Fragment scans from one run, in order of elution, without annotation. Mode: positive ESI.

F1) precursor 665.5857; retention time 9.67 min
179.142 [8%], 277.214 [50%], 279.240 [12%], 295.227 [36%], 296.330 [7%], 297.246 [35%], 313.274 [17%], 367.323 [10%], 369.356 [100%], 370.353 [13%], 371.355 [8%], 371.376 [9%], 383.332 [23%], 495.277 [17%], 496.274 [12%], 497.271 [24%], 552.320 [10%], 553.328 [15%], 608.392 [12%], 609.396 [41%], 630.540 [37%], 630.560 [21%], 630.577 [13%], 647.563 [13%], 647.644 [28%], 647.683 [19%], 648.548 [45%], 648.671 [26%]

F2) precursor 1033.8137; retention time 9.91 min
59.061 [11%], 184.070 [9%], 938.570 [23%], 948.709 [8%], 948.743 [9%], 973.730 [100%], 975.735 [78%], 984.785 [6%], 984.824 [4%], 998.653 [6%], 1000.781 [6%], 1000.815 [6%], 1000.842 [4%], 1016.855 [5%]

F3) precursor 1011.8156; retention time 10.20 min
59.063 [2%], 429.373 [19%], 430.377 [15%], 431.387 [1%], 445.364 [4%], 446.374 [4%], 663.499 [1%], 665.508 [1%], 851.714 [1%], 851.735 [1%], 853.719 [3%], 924.777 [1%], 926.719 [1%], 926.750 [2%], 929.753 [13%], 951.743 [20%], 953.758 [14%], 967.735 [5%], 1011.822 [100%]

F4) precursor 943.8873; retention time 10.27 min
88.112 [100%], 89.115 [13%], 877.726 [14%]

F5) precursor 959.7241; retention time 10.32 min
877.728 [100%], 901.728 [6%], 959.724 [74%]

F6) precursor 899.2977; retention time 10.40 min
203.178 [5%], 269.226 [7%], 287.237 [11%], 288.239 [4%], 313.273 [8%], 339.289 [9%], 575.503 [21%], 576.507 [19%], 577.519 [100%], 578.523 [80%], 599.505 [24%], 600.508 [23%], 601.522 [5%], 602.521 [6%], 625.520 [29%], 626.523 [31%], 864.751 [5%], 881.762 [12%], 882.766 [35%], 899.307 [4%]

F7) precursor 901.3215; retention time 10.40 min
203.179 [4%], 270.230 [4%], 287.237 [4%], 288.240 [5%], 313.272 [3%], 314.277 [4%], 340.292 [4%], 575.507 [4%], 576.508 [12%], 577.515 [30%], 578.523 [70%], 579.524 [80%], 580.530 [32%], 596.855 [33%], 597.865 [15%], 599.506 [3%], 600.506 [13%], 601.514 [18%], 602.521 [15%], 603.527 [4%], 612.888 [16%], 613.894 [7%], 626.523 [16%], 627.527 [29%], 628.533 [14%], 883.766 [16%], 884.769 [28%], 901.324 [100%]

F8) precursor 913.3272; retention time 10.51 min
607.858 [4%], 608.864 [37%], 609.870 [42%], 610.876 [36%], 611.882 [25%], 612.889 [16%], 613.893 [7%], 913.325 [100%]

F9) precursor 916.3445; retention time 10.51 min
610.876 [15%], 611.881 [66%], 612.887 [64%], 613.894 [40%], 614.898 [7%], 913.417 [3%], 916.344 [100%]

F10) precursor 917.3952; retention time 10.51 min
611.881 [26%], 612.886 [100%], 613.893 [78%], 614.898 [18%], 914.420 [4%]

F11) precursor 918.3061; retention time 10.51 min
612.887 [35%], 613.892 [100%], 614.900 [36%], 615.897 [4%]

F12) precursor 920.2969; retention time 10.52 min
613.894 [42%], 614.898 [91%], 615.900 [100%], 616.903 [6%]

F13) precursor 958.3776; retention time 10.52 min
59.062 [4%], 102.126 [1%], 610.856 [1%], 611.870 [1%], 611.890 [1%], 674.518 [1%], 675.531 [1%], 955.342 [1%], 956.773 [3%], 956.820 [1%], 958.378 [100%]

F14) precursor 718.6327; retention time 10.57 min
369.352 [9%], 370.355 [33%], 371.360 [48%], 372.362 [36%], 373.368 [9%], 396.371 [4%], 397.375 [2%], 701.618 [3%], 718.638 [100%]

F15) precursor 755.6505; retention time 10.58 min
59.061 [14%], 369.355 [11%], 370.361 [1%], 573.283 [3%], 591.288 [3%], 614.558 [2%], 693.826 [3%], 695.569 [8%], 696.577 [30%], 696.621 [3%], 696.637 [2%], 697.582 [9%], 755.650 [100%]

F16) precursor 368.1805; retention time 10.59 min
88.112 [100%], 89.116 [44%], 90.118 [7%], 102.091 [6%], 145.100 [4%]

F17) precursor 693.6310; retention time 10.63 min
369.352 [29%], 370.355 [90%], 371.359 [100%], 372.362 [44%], 676.602 [4%], 693.629 [46%]

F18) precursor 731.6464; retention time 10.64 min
59.062 [12%], 286.269 [1%], 383.369 [3%], 384.374 [15%], 385.376 [22%], 386.382 [11%], 410.399 [2%], 714.619 [1%], 729.288 [1%], 731.647 [100%]

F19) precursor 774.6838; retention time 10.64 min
60.044 [2%], 102.091 [43%], 102.128 [15%], 184.075 [4%], 343.198 [4%], 369.353 [33%], 370.386 [2%], 470.437 [6%], 696.584 [5%], 774.675 [100%]

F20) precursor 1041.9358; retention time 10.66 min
369.351 [35%], 673.597 [9%], 1041.941 [100%]

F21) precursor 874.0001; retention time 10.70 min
184.068 [6%], 340.299 [5%], 550.479 [8%], 574.495 [16%], 574.509 [18%], 575.480 [20%], 575.514 [30%], 576.484 [18%], 576.510 [28%], 576.540 [14%], 577.546 [10%], 578.527 [6%], 599.520 [21%], 600.505 [56%], 600.612 [17%], 601.509 [37%], 602.515 [37%], 602.548 [18%], 753.817 [7%], 758.537 [7%], 758.601 [16%], 782.926 [5%], 786.588 [100%], 786.627 [43%], 856.750 [5%], 856.775 [7%], 856.799 [7%], 857.744 [5%]

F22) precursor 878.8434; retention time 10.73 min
577.520 [34%], 578.523 [94%], 579.526 [100%], 603.535 [13%], 604.537 [57%], 605.540 [71%], 861.781 [7%]

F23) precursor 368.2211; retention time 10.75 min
88.112 [100%], 89.116 [35%], 90.118 [8%], 102.092 [6%], 102.129 [4%], 161.130 [8%], 175.145 [5%], 203.174 [7%], 243.210 [8%], 247.236 [4%], 273.253 [5%], 287.285 [7%], 323.318 [11%], 351.234 [5%], 368.226 [6%]

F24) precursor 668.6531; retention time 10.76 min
369.353 [44%], 370.357 [100%], 371.360 [73%]

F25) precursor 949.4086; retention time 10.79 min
88.116 [1%], 301.140 [15%], 603.532 [1%], 603.551 [2%], 604.539 [5%], 611.880 [2%], 612.880 [10%], 612.915 [1%], 613.896 [8%], 643.941 [1%], 644.946 [24%], 645.926 [1%], 645.958 [7%], 646.981 [1%], 649.515 [1%], 650.514 [1%], 650.569 [2%], 671.576 [4%], 932.783 [3%], 933.783 [1%], 933.803 [4%], 949.413 [100%]

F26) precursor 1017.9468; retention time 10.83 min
369.351 [28%], 649.595 [1%], 935.802 [7%], 959.805 [4%], 1017.937 [100%]

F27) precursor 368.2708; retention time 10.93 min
88.112 [100%], 89.115 [49%], 90.120 [9%], 286.254 [4%], 323.315 [5%], 368.269 [56%]

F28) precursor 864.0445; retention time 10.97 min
563.541 [57%], 564.545 [100%], 565.562 [5%], 566.558 [6%], 577.531 [4%], 578.528 [5%], 589.556 [11%], 590.561 [24%], 592.583 [8%], 603.538 [5%], 604.541 [11%], 846.803 [19%]

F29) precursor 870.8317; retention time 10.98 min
579.531 [2%], 580.543 [10%], 581.543 [28%], 582.546 [36%], 583.550 [24%], 870.835 [100%]

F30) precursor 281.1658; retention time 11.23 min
122.031 [4%], 149.023 [61%], 150.026 [85%], 151.028 [100%], 206.090 [8%], 207.091 [20%], 281.166 [27%]

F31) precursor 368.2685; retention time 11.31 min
88.112 [100%], 89.115 [48%], 90.119 [6%], 266.979 [4%], 368.269 [50%]

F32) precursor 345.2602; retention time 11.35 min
88.110 [6%], 98.981 [10%], 104.991 [21%], 153.064 [4%], 155.033 [9%], 174.993 [7%], 180.983 [7%], 195.001 [6%], 220.979 [4%], 226.994 [5%], 229.099 [9%], 240.902 [5%], 251.000 [5%], 251.995 [5%], 262.981 [66%], 284.934 [5%], 285.164 [38%], 309.246 [8%], 327.200 [8%], 327.256 [13%], 328.013 [13%], 328.081 [100%], 328.195 [17%], 329.008 [13%], 345.258 [27%]

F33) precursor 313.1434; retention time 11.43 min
91.054 [66%], 105.027 [16%], 149.022 [100%], 187.030 [12%], 195.028 [6%], 205.086 [33%], 226.993 [15%], 230.935 [9%], 244.956 [4%], 269.033 [24%], 278.151 [6%], 295.209 [4%], 313.146 [51%]

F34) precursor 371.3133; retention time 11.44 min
55.056 [7%], 59.061 [10%], 88.110 [10%], 102.126 [6%], 111.043 [16%], 129.053 [63%], 147.062 [12%], 148.119 [7%], 161.128 [11%], 164.948 [6%], 166.954 [29%], 175.144 [6%], 204.177 [7%], 241.181 [13%], 244.953 [12%], 244.989 [15%], 258.231 [6%], 259.191 [24%], 266.980 [15%], 268.976 [100%], 288.944 [6%], 289.100 [7%], 303.145 [10%], 326.993 [15%], 354.330 [11%], 354.377 [11%], 355.059 [11%], 355.213 [9%]

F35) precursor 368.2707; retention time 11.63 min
88.112 [100%], 89.115 [46%], 90.118 [7%], 368.270 [58%]

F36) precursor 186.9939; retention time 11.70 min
88.021 [5%], 104.992 [100%], 127.955 [9%], 145.097 [6%], 169.086 [4%], 169.966 [15%], 186.994 [55%]

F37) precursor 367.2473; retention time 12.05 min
88.112 [100%], 89.115 [35%]

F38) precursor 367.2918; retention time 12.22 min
88.112 [100%], 89.115 [35%]

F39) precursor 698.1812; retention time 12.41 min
521.141 [11%], 594.171 [17%], 638.161 [100%], 656.168 [14%], 698.182 [69%]

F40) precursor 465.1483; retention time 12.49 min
74.097 [11%], 104.992 [6%], 186.994 [17%], 301.141 [100%], 465.148 [21%]

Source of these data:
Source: Mus musculus
Material: plasma
Treatment: high-fat diet, diet reversed to control
Time: 24 weeks of age
Strain: C57BL/6
Study: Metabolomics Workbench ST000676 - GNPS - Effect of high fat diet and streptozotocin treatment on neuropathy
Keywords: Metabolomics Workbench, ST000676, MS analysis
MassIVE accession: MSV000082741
